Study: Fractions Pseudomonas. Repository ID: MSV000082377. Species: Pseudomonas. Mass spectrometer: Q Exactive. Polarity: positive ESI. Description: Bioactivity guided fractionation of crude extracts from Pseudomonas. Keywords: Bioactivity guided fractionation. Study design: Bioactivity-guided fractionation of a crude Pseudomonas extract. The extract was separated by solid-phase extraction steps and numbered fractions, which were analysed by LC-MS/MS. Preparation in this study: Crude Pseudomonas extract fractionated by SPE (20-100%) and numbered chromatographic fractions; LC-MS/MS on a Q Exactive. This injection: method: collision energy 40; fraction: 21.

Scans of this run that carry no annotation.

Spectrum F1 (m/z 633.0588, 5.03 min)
HIGH (above 30% of base peak) | 190.032 440.002 601.029
MID (5-30%) | 120.044 412.008 565.054
LOW (below 5%) | 163.022 424.009 446.016

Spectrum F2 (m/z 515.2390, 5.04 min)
HIGH (above 30% of base peak) | 175.086 190.032
MID (5-30%) | 187.086 221.074

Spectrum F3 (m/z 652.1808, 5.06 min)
HIGH (above 30% of base peak) | 416.001 442.017 614.207 652.181
MID (5-30%) | 97.029 167.106 296.963 380.043 415.007 428.002 429.010 432.075 496.069 498.079 544.127 596.195 616.212 634.170

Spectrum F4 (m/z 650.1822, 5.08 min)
HIGH (above 30% of base peak) | 414.004 440.019 650.183
MID (5-30%) | 97.028 167.106 294.966 378.045 380.043 426.004 427.011 432.074 453.027 496.079 542.131 544.127 596.195 612.208 614.207

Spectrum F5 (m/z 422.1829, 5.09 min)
HIGH (above 30% of base peak) | 422.183
MID (5-30%) | 253.999 255.003 267.008 268.011
LOW (below 5%) | 253.006 256.010 266.014 269.020 281.022 282.026

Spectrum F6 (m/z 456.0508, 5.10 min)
HIGH (above 30% of base peak) | 456.051
MID (5-30%) | 426.003 427.012
LOW (below 5%) | 103.969 137.005 294.965 303.030 304.032 384.260 389.145 391.034 404.061 406.060 414.007

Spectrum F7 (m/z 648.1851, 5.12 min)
HIGH (above 30% of base peak) | 412.007 438.022 612.211 648.184
MID (5-30%) | 97.028 121.101 283.169 292.971 378.046 424.009 425.015 430.077 451.026 494.081 542.128 594.196 645.216
LOW (below 5%) | 185.117

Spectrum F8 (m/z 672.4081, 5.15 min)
HIGH (above 30% of base peak) | 453.372 454.375
MID (5-30%) | 137.006 178.032 190.032 409.200 454.434 631.400
LOW (below 5%) | 113.069 120.045 180.012 339.125 424.253

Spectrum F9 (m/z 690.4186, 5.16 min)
HIGH (above 30% of base peak) | 190.032 453.374 454.376 631.401
MID (5-30%) | 137.006 178.031 337.866 359.729 673.418

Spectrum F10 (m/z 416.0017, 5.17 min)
HIGH (above 30% of base peak) | 416.002
MID (5-30%) | 259.998 296.963
LOW (below 5%) | 120.044 258.988 261.993 295.971 388.007

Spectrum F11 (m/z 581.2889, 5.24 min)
HIGH (above 30% of base peak) | 252.003 581.288
MID (5-30%) | 251.011 265.010 290.017 291.025 292.032 305.041 319.058 324.024 387.120
LOW (below 5%) | 93.070 107.085 250.006 277.011 306.050 455.183

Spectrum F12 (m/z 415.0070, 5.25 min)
HIGH (above 30% of base peak) | 415.007
MID (5-30%) | 259.004 261.001 294.967 295.969
LOW (below 5%) | 81.070 120.044 250.006 251.015 258.001 259.997 263.015 274.006 275.013 276.021 289.029 380.039 387.012
